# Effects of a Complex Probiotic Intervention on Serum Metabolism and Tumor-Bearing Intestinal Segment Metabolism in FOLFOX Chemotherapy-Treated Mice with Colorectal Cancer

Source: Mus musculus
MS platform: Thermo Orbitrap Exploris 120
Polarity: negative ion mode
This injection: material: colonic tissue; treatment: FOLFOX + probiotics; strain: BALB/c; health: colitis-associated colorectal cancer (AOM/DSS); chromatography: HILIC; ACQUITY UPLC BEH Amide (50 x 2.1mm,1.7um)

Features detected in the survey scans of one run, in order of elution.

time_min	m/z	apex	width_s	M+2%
0.32	1064.820	5.8e5	3	-
0.33	158.201	1.7e6	3	-
0.33	175.051	1.1e6	2	-
0.33	377.209	8.3e5	5	-
0.33	282.071	8.0e5	4	-
0.33	353.208	5.0e5	5	-
0.34	361.235	1.9e6	5	-
0.34	385.234	1.7e6	3	-
0.34	409.234	1.5e6	4	-
0.34	379.224	1.2e6	4	-
0.34	283.056	9.9e5	5	-
0.34	401.209	8.0e5	3	-
0.34	365.266	6.9e5	5	-
0.34	1086.804	6.7e5	4	-
0.34	456.309	6.2e5	3	-
0.34	366.224	6.1e5	4	-
0.34	1112.821	6.0e5	3	-
0.35	412.209	1.8e6	4	-
0.35	423.219	1.5e6	5	-
0.35	388.209	1.0e6	3	-
0.35	337.235	9.8e5	9	-
0.35	206.081	9.6e5	5	-
0.35	303.261	7.6e5	4	-
0.35	507.255	6.8e5	3	-
0.35	162.939	5.5e5	5	-
0.35	425.208	5.2e5	5	-
0.35	427.250	5.0e5	4	-
0.36	363.207	1.8e6	3	-
0.36	653.452	1.4e6	4	-
0.36	677.452	1.4e6	3	-
0.36	645.426	8.4e5	3	-
0.36	844.516	7.9e5	3	-
0.36	364.210	7.8e5	6	-
0.36	404.182	6.7e5	3	-
0.36	343.264	6.0e5	5	-
0.36	154.036	5.8e5	4	-
0.36	339.198	5.6e5	6	-
0.36	647.440	5.2e5	3	-
0.36	265.147	5.0e5	3	-
0.36	380.253	4.2e5	4	-
